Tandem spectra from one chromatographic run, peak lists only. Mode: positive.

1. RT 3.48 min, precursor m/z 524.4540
ions <- data.frame(productMz = c(87.084, 88.112, 104.110, 116.106, 133.086, 135.124, 184.073, 283.183, 357.360, 421.312, 439.226, 453.407, 471.416, 480.417, 489.434, 506.353, 507.434, 524.460),
  rel = c(41, 41, 68, 84, 51, 51, 388, 73, 89, 54, 44, 130, 757, 76, 580, 98, 653, 999))

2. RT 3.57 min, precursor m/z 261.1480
ions <- data.frame(productMz = c(88.114, 98.976, 99.977, 140.000, 141.004, 141.040, 158.996, 159.034, 159.968, 159.993, 160.037, 184.106, 200.059, 201.019, 201.065, 219.118, 220.059, 220.097),
  rel = c(63, 999, 233, 359, 212, 214, 271, 159, 64, 119, 217, 86, 123, 187, 259, 53, 75, 56))

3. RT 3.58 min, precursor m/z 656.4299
ions <- data.frame(productMz = c(88.114, 266.131, 266.172, 309.039, 413.266, 414.263, 544.193, 582.254, 583.236, 583.265, 591.378, 593.420, 596.280, 596.412, 620.444, 639.311, 639.433, 656.432),
  rel = c(136, 16, 46, 31, 30, 46, 27, 47, 68, 27, 21, 22, 24, 31, 32, 236, 21, 999))

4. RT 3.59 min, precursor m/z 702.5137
ions <- data.frame(productMz = c(133.064, 177.090, 184.071, 219.176, 391.277, 503.267, 503.281, 598.266, 617.277, 617.416, 639.440, 639.481, 642.301, 642.333, 642.443, 685.501, 702.512),
  rel = c(8, 160, 21, 6, 17, 11, 14, 7, 7, 12, 19, 7, 17, 9, 19, 22, 999))

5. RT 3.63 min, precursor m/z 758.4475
ions <- data.frame(productMz = c(88.113, 184.074, 221.081, 281.053, 413.262, 414.274, 503.115, 654.397, 657.321, 673.369, 675.207, 698.234, 698.373, 714.271, 740.521, 741.401, 741.461, 758.448),
  rel = c(88, 219, 10, 11, 11, 13, 10, 16, 10, 10, 7, 8, 8, 22, 7, 17, 14, 999))

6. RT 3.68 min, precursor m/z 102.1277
ions <- data.frame(productMz = c(53.006, 58.069, 60.048, 60.084, 72.083, 74.099, 102.129),
  rel = c(9, 34, 446, 298, 9, 25, 999))

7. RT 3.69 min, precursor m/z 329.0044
ions <- data.frame(productMz = c(80.973, 80.986, 88.113, 98.984, 162.926, 165.036, 174.992, 176.991, 222.890, 233.041, 250.988, 251.004, 252.995, 329.006),
  rel = c(70, 70, 36, 999, 148, 50, 329, 228, 29, 88, 92, 238, 737, 608))

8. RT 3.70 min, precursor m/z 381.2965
ions <- data.frame(productMz = c(88.110, 143.159, 157.100, 172.937, 199.073, 214.988, 254.142, 260.957, 280.201, 294.195, 320.979, 321.196, 339.195, 363.329, 364.303, 381.294),
  rel = c(79, 22, 35, 37, 39, 55, 119, 98, 62, 128, 17, 67, 34, 18, 53, 999))

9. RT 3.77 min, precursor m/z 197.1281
ions <- data.frame(productMz = c(72.048, 95.060, 112.070, 113.035, 113.071, 113.952, 122.064, 137.901, 141.091, 152.935, 154.905, 155.047, 155.079, 155.100, 155.120, 197.126),
  rel = c(57, 88, 95, 744, 24, 72, 50, 53, 107, 56, 84, 112, 654, 84, 28, 999))

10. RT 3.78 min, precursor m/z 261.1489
ions <- data.frame(productMz = c(98.977, 99.981, 140.003, 141.002, 141.041, 158.985, 159.031, 160.000, 160.005, 160.038, 201.057, 201.068, 201.096, 220.059, 226.180),
  rel = c(958, 598, 438, 323, 65, 91, 999, 92, 229, 367, 411, 334, 103, 215, 54))

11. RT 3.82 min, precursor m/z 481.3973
ions <- data.frame(productMz = c(88.113, 89.115, 90.114, 223.061, 256.989, 327.289, 329.265, 330.275, 394.201, 394.251, 398.203, 413.266, 421.304, 445.404, 446.385, 446.422, 464.338, 464.434),
  rel = c(909, 407, 202, 44, 79, 999, 81, 135, 147, 59, 89, 544, 122, 125, 94, 126, 96, 64))

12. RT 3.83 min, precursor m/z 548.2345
ions <- data.frame(productMz = c(119.084, 133.015, 157.084, 159.083, 175.059, 175.076, 191.054, 217.125, 267.002, 291.145, 355.070, 365.164, 414.268, 489.247, 531.213, 531.277, 531.435, 548.242),
  rel = c(95, 54, 104, 115, 144, 54, 71, 999, 98, 416, 221, 56, 83, 140, 297, 296, 129, 423))

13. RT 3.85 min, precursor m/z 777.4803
ions <- data.frame(productMz = c(163.111, 179.108, 217.159, 219.174, 306.109, 346.180, 468.213, 524.275, 592.260, 592.358, 616.176, 630.317, 648.330, 686.378, 704.384, 742.436, 759.497, 777.478),
  rel = c(59, 122, 62, 631, 34, 30, 75, 263, 100, 35, 21, 90, 465, 72, 232, 101, 52, 999))

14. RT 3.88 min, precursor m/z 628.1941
ions <- data.frame(productMz = c(207.032, 223.062, 241.072, 266.997, 281.051, 297.081, 341.016, 355.068, 371.098, 429.086, 445.119, 593.152, 611.161, 628.194),
  rel = c(57, 203, 34, 168, 166, 59, 173, 850, 999, 129, 246, 57, 41, 590))

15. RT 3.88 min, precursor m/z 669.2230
ions <- data.frame(productMz = c(59.064, 219.165, 279.097, 413.262, 669.214),
  rel = c(194, 14, 65, 48, 999))

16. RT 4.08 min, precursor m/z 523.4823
ions <- data.frame(productMz = c(59.062, 88.116, 132.139, 133.094, 133.139, 184.070, 185.077, 314.253, 319.190, 320.198, 436.256, 460.200, 461.309, 463.347, 478.198, 488.413, 506.420, 523.480),
  rel = c(347, 315, 750, 133, 233, 260, 261, 153, 103, 343, 180, 309, 124, 186, 378, 191, 259, 999))

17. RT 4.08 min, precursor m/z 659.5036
ions <- data.frame(productMz = c(184.072, 413.266, 599.432, 601.446, 623.450, 641.501, 657.431, 659.509),
  rel = c(499, 37, 206, 23, 73, 23, 18, 999))

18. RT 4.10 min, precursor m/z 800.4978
ions <- data.frame(productMz = c(59.063, 102.127, 113.132, 149.022, 150.026, 167.035, 168.037, 184.073, 279.154, 391.285, 392.289, 393.291, 414.274, 741.435, 782.566, 782.608, 797.935, 800.491),
  rel = c(38, 18, 10, 79, 23, 29, 9, 35, 17, 99, 210, 112, 36, 11, 66, 9, 9, 999))

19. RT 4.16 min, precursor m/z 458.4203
ions <- data.frame(productMz = c(59.062, 88.113, 135.115, 173.040, 281.240, 285.166, 338.207, 357.277, 398.294, 398.312, 398.343, 423.367, 423.407, 441.249, 441.332, 441.380, 441.409, 458.422),
  rel = c(35, 999, 23, 30, 44, 106, 36, 37, 116, 196, 26, 27, 27, 55, 62, 41, 28, 874))

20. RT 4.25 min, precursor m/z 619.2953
ions <- data.frame(productMz = c(88.109, 117.011, 249.026, 407.124, 417.207, 417.222, 507.173, 533.216, 563.243, 589.285, 619.292),
  rel = c(5, 28, 12, 7, 6, 6, 7, 9, 39, 130, 999))

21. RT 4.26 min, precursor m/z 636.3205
ions <- data.frame(productMz = c(563.235, 589.287, 619.294, 636.323),
  rel = c(27, 114, 999, 112))

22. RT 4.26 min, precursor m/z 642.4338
ions <- data.frame(productMz = c(119.087, 135.080, 211.206, 339.248, 357.263, 449.414, 449.438, 473.324, 473.425, 491.337, 582.446, 625.412, 642.443),
  rel = c(173, 29, 141, 31, 468, 23, 48, 206, 31, 783, 51, 926, 999))

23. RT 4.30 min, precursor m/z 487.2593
ions <- data.frame(productMz = c(55.057, 59.064, 83.052, 88.113, 97.074, 133.066, 147.078, 156.092, 159.023, 171.107, 215.078, 241.196, 319.129, 323.167, 323.183, 353.187, 427.289, 487.263),
  rel = c(17, 19, 51, 39, 29, 16, 29, 13, 23, 53, 20, 11, 12, 19, 37, 349, 28, 999))

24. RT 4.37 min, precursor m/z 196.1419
ions <- data.frame(productMz = c(69.961, 69.969, 71.942, 73.031, 84.080, 112.051, 113.951, 113.993, 137.033, 137.066, 137.113, 154.054, 154.099, 154.978, 179.096, 179.104, 179.132, 196.144),
  rel = c(125, 60, 103, 40, 67, 284, 922, 44, 27, 36, 34, 42, 280, 999, 90, 39, 31, 651))

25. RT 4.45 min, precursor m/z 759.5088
ions <- data.frame(productMz = c(177.127, 184.073, 185.077, 219.174, 369.226, 429.363, 505.207, 512.459, 518.175, 618.492, 636.429, 655.383, 697.327, 697.420, 699.405, 741.515, 742.440, 742.477),
  rel = c(63, 515, 81, 999, 52, 31, 60, 27, 47, 29, 127, 28, 39, 31, 39, 66, 66, 147))

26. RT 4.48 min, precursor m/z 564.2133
ions <- data.frame(productMz = c(133.018, 133.082, 159.079, 175.060, 181.024, 233.103, 267.003, 307.119, 355.067, 371.098, 443.873, 501.348, 504.057, 504.228, 529.903, 546.910, 547.187, 547.341),
  rel = c(256, 166, 390, 368, 194, 999, 168, 171, 942, 903, 174, 184, 370, 832, 427, 289, 193, 916))

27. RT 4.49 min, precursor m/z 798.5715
ions <- data.frame(productMz = c(113.131, 149.022, 167.034, 184.072, 261.147, 279.159, 391.283, 408.303, 780.550, 798.563),
  rel = c(22, 201, 65, 147, 40, 89, 962, 22, 459, 999))

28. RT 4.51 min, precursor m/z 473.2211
ions <- data.frame(productMz = c(147.020, 147.117, 165.031, 210.991, 229.002, 305.034, 361.097, 417.159, 473.221),
  rel = c(126, 39, 50, 31, 49, 49, 116, 999, 457))

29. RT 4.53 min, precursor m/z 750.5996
ions <- data.frame(productMz = c(129.137, 184.071, 360.175, 360.309, 413.268, 697.551, 750.609),
  rel = c(51, 161, 37, 29, 999, 20, 23))

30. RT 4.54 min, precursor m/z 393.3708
ions <- data.frame(productMz = c(57.072, 57.082, 67.055, 71.087, 109.101, 113.132, 121.031, 149.023, 150.027, 151.029, 167.034, 168.037, 169.038, 262.155, 279.159, 280.165, 281.163, 310.181),
  rel = c(31, 27, 43, 54, 130, 37, 30, 913, 999, 581, 125, 111, 107, 24, 21, 62, 102, 24))

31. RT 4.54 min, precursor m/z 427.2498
ions <- data.frame(productMz = c(88.116, 101.109, 133.012, 162.965, 164.984, 179.001, 180.979, 194.989, 247.065, 261.080, 262.985, 329.146, 392.393, 410.414, 427.253),
  rel = c(15, 13, 11, 16, 133, 248, 9, 27, 138, 56, 10, 29, 56, 71, 999))

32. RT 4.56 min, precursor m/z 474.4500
ions <- data.frame(productMz = c(147.020, 147.117, 148.023, 148.119, 165.030, 210.992, 229.002, 305.034, 306.036, 361.095, 362.099, 417.159, 418.163),
  rel = c(103, 25, 31, 23, 42, 29, 41, 32, 31, 50, 90, 260, 999))

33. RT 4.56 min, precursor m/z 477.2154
ions <- data.frame(productMz = c(147.117, 159.080, 193.041, 205.041, 213.165, 215.143, 223.052, 243.174, 271.206, 279.115, 305.034, 335.177, 361.097, 417.160, 477.218),
  rel = c(20, 32, 26, 24, 45, 128, 185, 48, 210, 309, 170, 600, 432, 999, 64))

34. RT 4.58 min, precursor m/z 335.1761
ions <- data.frame(productMz = c(121.101, 149.023, 155.006, 159.087, 205.047, 213.166, 215.146, 223.053, 243.174, 252.134, 252.181, 252.220, 271.204, 277.136, 279.118, 283.147, 293.153, 335.180),
  rel = c(24, 192, 21, 32, 64, 41, 73, 49, 130, 26, 26, 44, 332, 129, 138, 101, 19, 999))

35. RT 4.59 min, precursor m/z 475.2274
ions <- data.frame(productMz = c(147.022, 147.114, 148.024, 149.026, 165.031, 210.994, 279.116, 305.033, 306.036, 307.038, 335.175, 361.095, 363.100, 363.171, 417.161, 418.162, 419.162, 475.225),
  rel = c(63, 23, 36, 42, 30, 21, 30, 22, 32, 26, 53, 63, 64, 23, 140, 269, 999, 614))

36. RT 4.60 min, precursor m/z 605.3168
ions <- data.frame(productMz = c(259.023, 269.126, 399.141, 399.155, 549.094, 549.126, 588.504, 605.315),
  rel = c(23, 64, 57, 14, 17, 62, 9, 999))

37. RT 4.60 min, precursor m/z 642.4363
ions <- data.frame(productMz = c(119.085, 239.237, 281.124, 337.184, 385.292, 456.140, 457.136, 487.333, 491.330, 505.352, 511.189, 512.190, 513.191, 568.240, 569.251, 625.320, 625.406, 642.431),
  rel = c(123, 33, 25, 30, 107, 32, 30, 67, 25, 166, 25, 80, 105, 25, 133, 999, 717, 374))

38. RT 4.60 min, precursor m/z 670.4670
ions <- data.frame(productMz = c(105.075, 119.087, 239.238, 357.265, 367.285, 385.303, 414.294, 513.208, 529.361, 588.447, 624.312, 625.323, 625.401, 625.425, 629.333, 653.279, 653.434, 670.464),
  rel = c(37, 81, 38, 35, 35, 54, 37, 41, 70, 133, 91, 428, 61, 96, 235, 78, 62, 999))

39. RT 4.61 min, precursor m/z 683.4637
ions <- data.frame(productMz = c(500.444, 510.189, 511.191, 566.248, 567.253, 621.309, 622.312, 623.315, 624.434),
  rel = c(45, 61, 90, 48, 115, 43, 191, 999, 75))

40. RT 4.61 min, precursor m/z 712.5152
ions <- data.frame(productMz = c(74.063, 88.113, 89.118, 92.075, 184.072, 185.074, 509.206, 565.251, 614.444, 621.305, 621.336, 643.286, 644.290, 668.313, 694.369, 694.405, 712.521),
  rel = c(70, 741, 280, 63, 58, 30, 74, 129, 54, 846, 108, 529, 152, 84, 999, 129, 228))

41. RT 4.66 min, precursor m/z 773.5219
ions <- data.frame(productMz = c(153.103, 153.136, 184.074, 185.077, 191.145, 219.174, 622.314, 639.333, 713.179, 713.336, 756.493, 773.518),
  rel = c(28, 52, 109, 20, 162, 699, 39, 19, 24, 28, 135, 999))

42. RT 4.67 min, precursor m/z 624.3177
ions <- data.frame(productMz = c(223.051, 224.055, 225.059, 272.209, 280.121, 281.123, 336.180, 337.184, 338.188, 454.129, 455.130, 456.131, 510.187, 511.194, 512.194, 567.255, 568.258, 624.319),
  rel = c(19, 24, 17, 15, 26, 18, 18, 24, 14, 19, 45, 43, 26, 112, 194, 51, 173, 999))

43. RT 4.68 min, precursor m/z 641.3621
ions <- data.frame(productMz = c(337.185, 455.129, 456.131, 510.187, 511.192, 512.195, 567.253, 568.256, 623.316, 624.319),
  rel = c(22, 36, 29, 28, 117, 164, 55, 158, 45, 999))

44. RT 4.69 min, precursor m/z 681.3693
ions <- data.frame(productMz = c(215.143, 223.051, 271.206, 279.115, 335.178, 397.061, 453.123, 509.185, 565.248, 621.309, 622.318, 681.375),
  rel = c(28, 57, 72, 84, 127, 24, 127, 383, 424, 999, 31, 93))

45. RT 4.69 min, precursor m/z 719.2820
ions <- data.frame(productMz = c(99.092, 124.999, 184.074, 367.102, 391.136, 463.331, 622.303, 659.255, 701.562, 717.013, 719.279),
  rel = c(19, 8, 384, 10, 12, 14, 8, 46, 66, 14, 999))

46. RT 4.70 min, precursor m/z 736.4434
ions <- data.frame(productMz = c(74.095, 115.086, 116.144, 184.071, 621.320, 622.300, 623.310, 676.420, 736.443),
  rel = c(13, 13, 497, 22, 33, 33, 37, 21, 999))

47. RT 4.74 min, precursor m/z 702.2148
ions <- data.frame(productMz = c(184.074, 207.030, 223.063, 266.997, 281.050, 297.081, 315.088, 341.017, 355.069, 371.100, 429.087, 445.118, 519.136, 643.289, 644.292, 667.175, 685.223, 702.211),
  rel = c(213, 24, 103, 80, 137, 72, 21, 200, 485, 443, 355, 305, 44, 170, 671, 86, 30, 999))

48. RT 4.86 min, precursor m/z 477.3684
ions <- data.frame(productMz = c(59.063, 271.201, 279.118, 281.117, 313.009, 335.171, 335.187, 351.233, 361.095, 394.217, 394.246, 417.159, 417.183, 417.304, 417.375, 445.356, 445.376, 477.372),
  rel = c(265, 14, 31, 14, 15, 31, 25, 31, 109, 35, 54, 92, 35, 17, 17, 46, 54, 999))

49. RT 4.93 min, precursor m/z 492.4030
ions <- data.frame(productMz = c(60.083, 101.109, 102.129, 251.049, 307.111, 363.172, 419.238, 475.297, 492.404),
  rel = c(28, 26, 999, 50, 54, 124, 77, 109, 560))

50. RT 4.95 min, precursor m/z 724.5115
ions <- data.frame(productMz = c(88.113, 102.127, 103.131, 161.134, 184.077, 531.282, 541.478, 541.499, 621.320, 625.419, 664.485, 665.405, 665.496, 667.218, 683.230, 707.400, 707.493, 724.518),
  rel = c(29, 102, 48, 20, 33, 40, 42, 31, 43, 67, 30, 28, 99, 42, 484, 29, 36, 999))

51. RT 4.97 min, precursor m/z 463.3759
ions <- data.frame(productMz = c(59.061, 84.080, 95.095, 177.088, 279.139, 340.997, 341.014, 341.033, 342.015, 380.188, 399.369, 428.349, 430.082, 445.361, 446.102, 446.116, 446.132, 446.360),
  rel = c(133, 45, 48, 194, 110, 30, 46, 46, 619, 32, 99, 68, 999, 563, 104, 576, 174, 139))

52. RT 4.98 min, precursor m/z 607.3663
ions <- data.frame(productMz = c(59.064, 590.485, 607.366),
  rel = c(47, 287, 999))

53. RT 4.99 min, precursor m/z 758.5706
ions <- data.frame(productMz = c(184.073, 282.277, 514.471, 515.464, 547.504, 639.455, 697.519, 697.537, 698.525, 699.480, 700.482, 741.511, 758.564),
  rel = c(133, 13, 10, 23, 9, 78, 26, 22, 392, 9, 23, 11, 999))

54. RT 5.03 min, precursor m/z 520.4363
ions <- data.frame(productMz = c(59.064, 71.084, 88.113, 102.131, 135.079, 240.247, 386.298, 391.207, 391.218, 437.229, 443.257, 459.286, 502.363, 503.309, 520.437),
  rel = c(20, 33, 660, 40, 30, 20, 103, 194, 78, 191, 83, 56, 220, 521, 999))

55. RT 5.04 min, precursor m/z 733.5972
ions <- data.frame(productMz = c(184.073, 675.544, 733.596),
  rel = c(292, 999, 154))

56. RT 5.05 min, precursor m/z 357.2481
ions <- data.frame(productMz = c(60.084, 77.041, 88.115, 95.086, 104.108, 136.930, 162.946, 222.022, 236.240, 264.266, 294.209, 340.329, 348.241, 357.250),
  rel = c(18, 20, 16, 11, 23, 27, 129, 73, 162, 70, 10, 64, 387, 999))

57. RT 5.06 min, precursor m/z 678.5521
ions <- data.frame(productMz = c(125.000, 184.073, 185.076, 186.077, 187.081, 622.475, 660.536, 675.538, 678.553),
  rel = c(7, 269, 113, 105, 16, 8, 12, 12, 999))

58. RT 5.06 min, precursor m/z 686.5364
ions <- data.frame(productMz = c(184.074, 474.468, 492.480, 514.459, 638.453, 639.476, 675.543, 676.532, 686.531),
  rel = c(332, 23, 23, 217, 370, 20, 999, 59, 233))

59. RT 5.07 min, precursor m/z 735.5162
ions <- data.frame(productMz = c(184.073, 185.076, 186.078, 444.220, 514.455, 552.480, 617.174, 638.445, 675.971, 676.464, 676.552, 677.549, 697.531, 705.500, 705.524),
  rel = c(214, 77, 32, 33, 47, 22, 26, 53, 23, 26, 110, 999, 179, 60, 27))

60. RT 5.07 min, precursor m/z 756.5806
ions <- data.frame(productMz = c(137.131, 149.131, 163.147, 184.074, 189.164, 285.258, 299.282, 325.291, 327.304, 463.432, 489.443, 514.452, 545.509, 638.446, 639.435, 639.455, 697.524, 698.531),
  rel = c(39, 44, 38, 59, 60, 53, 43, 51, 68, 42, 65, 39, 999, 40, 43, 105, 97, 382))

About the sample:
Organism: Homo sapiens
Study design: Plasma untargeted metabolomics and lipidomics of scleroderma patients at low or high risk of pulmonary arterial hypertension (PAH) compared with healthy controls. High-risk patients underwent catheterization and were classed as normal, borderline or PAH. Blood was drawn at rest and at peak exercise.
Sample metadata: method: reversed-phase LC-MS, positive mode, QTOF; material: plasma; clinical group: healthy control; treatment: rest
Study: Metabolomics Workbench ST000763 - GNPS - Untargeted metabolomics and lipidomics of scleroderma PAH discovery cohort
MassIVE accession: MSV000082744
